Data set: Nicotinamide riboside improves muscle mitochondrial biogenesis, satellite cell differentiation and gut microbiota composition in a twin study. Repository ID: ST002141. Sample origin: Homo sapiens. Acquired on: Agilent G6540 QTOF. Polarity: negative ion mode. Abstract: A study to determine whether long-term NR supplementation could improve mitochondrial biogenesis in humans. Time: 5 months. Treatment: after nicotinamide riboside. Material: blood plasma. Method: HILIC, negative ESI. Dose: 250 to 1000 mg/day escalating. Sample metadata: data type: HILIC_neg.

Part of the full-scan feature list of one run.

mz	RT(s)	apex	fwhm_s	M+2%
627.001	27	1.5e3	27	-
633.001	27	1.5e3	26	-
693.002	27	1.4e3	38	-
538.997	27	1.4e3	24	-
653.001	27	1.4e3	45	-
638.999	27	1.4e3	9	-
308.998	27	3.8e3	9	-
350.993	27	3.2e3	10	-
318.988	27	2.7e3	10	-
386.995	27	2.4e3	9	-
450.998	27	2.3e3	4	-
230.989	27	2.3e3	6	-
284.997	27	2.3e3	7	-
366.999	27	2.3e3	6	-
434.997	27	2.2e3	13	-
473.000	27	2.2e3	13	-
467.000	27	2.1e3	24	-
528.998	27	2.1e3	18	-
373.001	27	2.0e3	7	-
406.997	27	1.9e3	7	-
404.996	27	1.9e3	18	-
302.990	27	1.9e3	13	-
322.994	27	1.9e3	9	-
580.998	27	1.9e3	28	-
412.996	27	1.8e3	18	-
701.008	27	1.8e3	7	-
534.997	27	1.8e3	28	-
773.001	27	1.7e3	17	-
685.002	27	1.7e3	18	-
650.999	27	1.7e3	10	-
192.991	27	1.6e3	6	-
699.003	27	1.6e3	24	-
600.996	27	1.6e3	12	-
414.996	27	1.6e3	36	-
725.002	27	1.6e3	18	-
625.004	27	1.5e3	3	-
570.999	27	1.5e3	14	-
254.992	27	1.5e3	5	-
568.998	27	1.5e3	39	-
228.992	27	1.5e3	28	-
390.999	28	3.1e3	9	-
423.002	28	3.0e3	8	-
384.995	28	2.7e3	8	-
418.995	28	2.6e3	12	-
374.992	28	2.4e3	32	-
368.990	28	2.3e3	23	-
259.000	28	2.3e3	7	-
344.990	28	2.3e3	8	-
522.998	28	2.3e3	35	-
468.997	28	2.2e3	8	-
402.996	28	2.1e3	9	-
338.996	28	2.0e3	18	-
394.990	28	2.0e3	10	-
446.997	28	2.0e3	14	-
455.000	28	2.0e3	23	-
388.994	28	1.9e3	18	-
560.999	28	1.8e3	24	-
663.001	28	1.8e3	35	-
506.998	28	1.8e3	5	-
613.002	28	1.8e3	28	-
729.002	28	1.8e3	26	-
587.007	28	1.8e3	5	-
346.995	28	1.7e3	36	-
420.998	28	1.7e3	38	-
544.998	28	1.7e3	39	-
362.996	28	1.7e3	10	-
769.007	28	1.7e3	12	-
428.997	28	1.7e3	3	-
462.997	28	1.7e3	12	-
827.006	28	1.6e3	8	-
424.992	28	1.6e3	22	-
629.001	28	1.6e3	23	-
677.004	28	1.6e3	29	-
364.996	28	1.6e3	9	-
492.997	28	1.6e3	45	-
617.001	28	1.6e3	10	-
636.998	28	1.5e3	5	-
510.997	28	1.5e3	29	-
741.005	28	1.5e3	19	-
719.004	28	1.5e3	15	-
645.005	28	1.5e3	18	-
751.004	28	1.5e3	24	-
669.001	28	1.5e3	24	-
687.004	28	1.5e3	29	-
739.005	28	1.5e3	8	-
661.002	28	1.5e3	22	-
293.177	29	2.8e3	4	-
450.993	29	2.1e3	39	-
498.998	29	2.1e3	10	-
356.995	29	2.1e3	14	-
513.000	29	2.0e3	37	-
370.995	29	2.0e3	25	-
437.000	29	1.8e3	13	-
304.991	29	1.8e3	11	-
444.996	29	1.8e3	10	-
631.001	29	1.7e3	54	-
262.994	29	1.7e3	13	-
330.997	29	1.7e3	16	-
691.001	29	1.7e3	17	-
578.998	29	1.7e3	17	-
575.004	29	1.6e3	9	-
681.001	29	1.5e3	43	-
465.304	29	5.5e3	2	-
431.000	29	1.8e3	11	-
555.004	29	1.7e3	12	-
829.009	29	1.6e3	8	-
292.989	30	1.4e3	4	-
199.006	31	2.2e3	2	-
442.993	31	1.7e3	28	-
296.996	31	1.5e3	32	-
188.987	31	7.1e3	2	-
488.995	31	1.5e3	9	-
396.998	32	2.7e3	9	-
412.986	32	1.8e3	6	-
614.992	32	1.7e3	2	-
187.007	32	3.4e4	2	-
504.998	32	1.7e3	30	-
172.992	33	6.7e3	2	-
367.159	34	5.7e4	3	-
736.328	34	1.3e4	2	-
737.335	35	1.8e4	2	-
781.375	35	3.0e3	2	-
229.861	35	2.6e3	3	-
978.986	35	2.1e3	3	-
57.975	35	1.8e3	2	-
369.173	35	1.8e4	3	7
397.206	36	1.4e4	2	-
178.880	36	6.0e3	6	-
180.878	36	3.0e3	6	-
432.993	38	1.6e3	6	-
878.590	39	6.8e3	2	-
838.593	39	3.1e3	2	-
268.986	39	1.9e3	5	-
426.990	39	1.8e3	31	-
486.999	39	1.7e3	12	-
342.990	39	1.7e3	12	-
404.992	39	1.7e3	8	-
526.996	39	1.6e3	17	-
312.991	39	1.6e3	14	-
320.996	39	1.5e3	17	-
683.001	39	1.5e3	27	-
850.560	40	2.6e4	2	-
852.573	40	1.3e4	2	-
854.588	40	9.1e3	2	26
392.992	40	2.1e3	25	-
318.988	40	1.9e3	17	-
565.001	40	1.6e3	26	-
514.999	40	1.5e3	15	-
334.993	40	1.5e3	28	-
826.559	40	2.6e4	2	-
828.572	40	1.9e4	3	-
830.589	40	1.1e4	2	17
824.543	40	8.2e3	2	-
499.000	40	1.9e3	22	-
428.995	40	1.7e3	17	-
480.997	40	1.7e3	14	-
464.999	40	1.6e3	16	-
306.994	40	1.5e3	7	-
180.990	40	1.5e3	10	-
383.000	40	1.5e3	11	-
291.001	40	1.5e3	8	-
436.994	41	1.9e3	18	-
470.996	41	1.6e3	25	-
615.001	41	1.6e3	21	-
476.997	41	1.5e3	9	-
288.998	41	1.5e3	9	-
322.997	41	1.5e3	17	-
464.992	41	1.5e3	5	-
503.002	41	1.5e3	4	-
802.560	42	5.4e4	2	-
800.544	42	4.4e3	2	-
547.001	42	1.6e3	35	-
430.996	42	1.6e3	10	-
533.000	42	1.6e3	21	-
354.995	42	1.5e3	9	-
292.991	42	1.5e3	7	-
268.988	42	2.1e3	21	-
368.993	42	2.0e3	10	-
540.994	42	1.5e3	13	-
316.991	42	1.4e3	23	-
538.997	43	1.7e3	14	-
178.881	43	3.1e3	8	-
307.000	43	1.5e3	7	-
434.998	44	1.6e3	21	-
454.997	46	1.6e3	16	-
103.040	46	2.6e3	3	-
870.546	46	1.6e3	11	-
117.056	48	6.8e3	3	-
338.994	48	1.6e3	20	-
466.997	49	1.5e3	12	-
515.003	50	1.5e3	11	-
797.008	51	1.5e3	29	-
268.986	51	1.5e3	6	-
129.056	55	3.9e4	4	-
831.621	56	3.7e3	2	-
829.607	56	1.9e3	3	-
340.995	56	1.5e3	10	-
747.564	56	2.5e3	4	-
61.988	58	3.0e3	3	-
736.522	58	2.9e3	4	-
762.538	59	2.7e3	4	-
764.554	59	5.0e3	4	-
745.549	61	2.0e3	4	-
356.998	61	1.9e3	8	-
400.995	61	1.8e3	32	-
404.998	61	1.7e3	17	-
334.992	61	1.6e3	9	-
103.040	62	1.6e4	3	-
68.996	62	1.5e4	4	-
129.055	62	6.9e3	3	-
194.989	62	3.1e3	6	-
259.000	62	2.7e3	5	-
294.986	62	2.4e3	25	-
719.534	62	2.2e3	4	-
368.994	62	2.2e3	5	-
264.992	62	2.1e3	88	-
458.992	62	2.1e3	20	-
466.998	62	1.9e3	12	-
487.003	62	1.9e3	4	-
505.002	62	1.9e3	8	-
484.997	62	1.8e3	8	-
453.002	62	1.8e3	6	-
477.163	62	1.8e3	4	-
536.999	62	1.7e3	7	-
396.994	62	1.7e3	66	-
531.002	62	1.6e3	18	-
304.993	62	1.6e3	5	-
402.995	62	1.6e3	35	-
657.003	62	1.6e3	10	-
538.999	62	1.6e3	8	-
532.998	62	1.6e3	34	-
564.998	62	1.6e3	33	-
399.003	62	1.6e3	8	-
312.992	62	1.6e3	9	-
548.999	62	1.5e3	46	-
342.990	62	1.5e3	9	-
470.995	62	1.5e3	37	-
497.002	62	1.5e3	19	-
645.001	62	1.5e3	28	-
382.999	62	1.5e3	21	-
520.996	62	1.5e3	7	-
178.051	62	6.5e4	2	-
112.986	62	6.5e4	4	-
448.308	62	3.3e4	4	7
238.078	62	1.9e4	2	-
144.992	62	3.9e3	4	-
244.988	62	3.9e3	9	-
162.983	62	3.3e3	6	-
308.998	62	3.3e3	5	-
276.993	62	2.7e3	7	-
350.993	62	2.2e3	27	-
118.992	62	2.2e3	4	-
452.995	62	2.1e3	27	-
300.994	62	2.1e3	7	-
448.995	62	2.0e3	25	-
130.993	62	1.9e3	4	-
356.994	62	1.9e3	20	-
254.990	62	1.8e3	5	-
406.996	62	1.8e3	19	-
242.989	62	1.8e3	5	-
434.995	62	1.8e3	23	-
472.998	62	1.8e3	36	-
388.994	62	1.8e3	22	-
613.004	62	1.8e3	6	-
416.997	62	1.8e3	28	-
450.996	62	1.8e3	17	-
703.000	62	1.7e3	8	-
306.999	62	1.7e3	6	-
322.994	62	1.7e3	7	-
511.301	62	1.7e3	4	-
558.998	62	1.7e3	16	-
394.988	62	1.7e3	18	-
398.996	62	1.6e3	12	-
354.995	62	1.6e3	13	-
605.000	62	1.6e3	26	-
291.000	62	1.6e3	6	-
498.999	62	1.6e3	16	-
320.994	62	1.6e3	18	-
192.991	62	1.6e3	6	-
482.995	62	1.5e3	20	-
456.991	62	1.5e3	10	-
316.997	62	1.5e3	10	-
611.003	62	1.5e3	15	-
506.995	62	1.5e3	21	-
623.000	62	1.5e3	17	-
274.995	62	1.5e3	9	-
556.996	62	1.5e3	32	-
348.998	62	1.5e3	12	-
544.996	62	1.5e3	10	-
302.992	63	2.0e3	6	-
318.988	63	2.0e3	14	-
444.995	63	1.9e3	5	-
344.988	63	1.8e3	40	-
432.997	63	1.7e3	32	-
388.999	63	1.6e3	10	-
542.998	63	1.6e3	27	-
584.999	63	1.5e3	37	-
476.995	63	1.5e3	15	-
488.996	63	1.5e3	39	-
569.001	63	1.5e3	67	-
579.002	63	1.5e3	23	-
314.991	64	1.8e3	21	-
438.995	64	1.6e3	25	-
436.997	64	1.6e3	27	-
562.301	64	1.5e3	4	-
115.040	66	8.4e3	4	-
568.362	69	5.8e3	4	-
514.998	69	1.5e3	53	-
566.347	70	5.2e3	5	-
450.991	70	1.7e3	8	-
340.999	71	1.7e3	12	-
564.330	71	8.6e3	4	-
608.318	72	2.9e3	4	-
540.331	73	1.8e4	4	8
612.330	73	4.1e3	4	-
588.331	75	7.1e3	5	-
504.999	75	1.5e3	50	-
568.362	76	2.3e4	4	6
590.345	76	3.3e3	4	-
636.349	76	2.0e3	4	-
1091.724	76	2.0e3	3	-
566.346	77	2.6e4	4	-
1089.709	77	3.0e3	3	-
586.315	77	1.8e3	4	-
634.333	77	1.7e3	5	-
1087.691	78	2.8e3	4	-
218.989	78	1.8e3	27	-
1085.677	78	2.7e3	3	-
382.996	78	1.5e3	26	-
564.331	79	3.0e4	5	-
439.001	79	1.6e3	5	-
554.343	79	1.5e3	4	-
1083.663	79	2.2e3	4	-
485.002	79	1.6e3	5	-
1059.663	80	5.9e3	4	42
1554.996	80	1.7e3	3	58
416.998	80	1.6e3	45	-
540.331	81	6.6e4	5	6
1035.663	81	9.1e3	4	17
480.310	81	2.8e3	5	-
1530.995	81	1.8e3	4	48
468.999	81	1.7e3	14	-
522.995	81	1.5e3	14	-
484.996	82	1.5e3	28	-
538.315	83	3.7e3	4	-
608.321	84	3.2e3	8	-
449.254	84	2.6e3	5	-
526.317	84	1.5e3	4	-
338.996	84	1.5e3	17	-
584.356	85	6.3e3	5	-
332.997	85	1.6e3	9	-
374.992	86	1.9e3	27	-
530.301	86	1.8e3	9	-
226.995	86	1.8e3	18	-
244.988	86	2.2e3	45	-
89.024	86	2.2e3	7	-
376.990	86	1.7e3	24	-
386.992	86	1.5e3	34	-
187.043	87	2.1e3	5	-
380.996	87	1.4e3	27	-
250.994	87	1.4e3	57	-
512.298	87	3.0e3	4	-
556.325	87	1.9e3	4	-
294.986	88	1.7e3	23	-
300.992	88	1.6e3	18	-
334.995	88	1.5e3	12	-
464.998	89	1.6e3	32	-
498.290	90	2.4e3	4	-
300.995	90	1.6e3	9	-
422.999	90	1.5e3	65	-
574.250	90	3.3e3	4	96
356.995	91	2.0e3	30	-
424.992	91	1.7e3	11	-
318.989	92	1.9e3	40	-
244.990	92	1.5e3	5	-
322.993	93	1.5e3	14	-
357.056	95	7.0e3	3	-
333.094	95	4.7e3	2	-
243.062	95	4.0e3	2	-
289.068	95	3.4e3	2	-
89.024	95	2.8e3	5	-
268.988	95	1.8e3	43	-
194.103	95	1.5e3	2	-
524.279	108	5.1e3	5	19
522.998	109	1.5e3	61	-
500.278	111	5.6e3	4	-
185.032	112	2.1e3	18	-
388.995	112	1.4e3	10	-
228.037	113	2.4e3	17	-
480.309	113	2.2e3	4	-
326.993	114	1.4e3	10	-
478.293	114	4.3e3	5	-
476.278	118	7.5e3	5	-
376.990	118	1.7e3	20	-
263.103	119	1.9e3	6	-
157.037	120	3.1e3	3	-
326.991	121	1.6e3	29	-
452.279	122	3.0e3	4	-
468.991	122	1.5e3	11	-
332.997	123	1.5e3	31	-
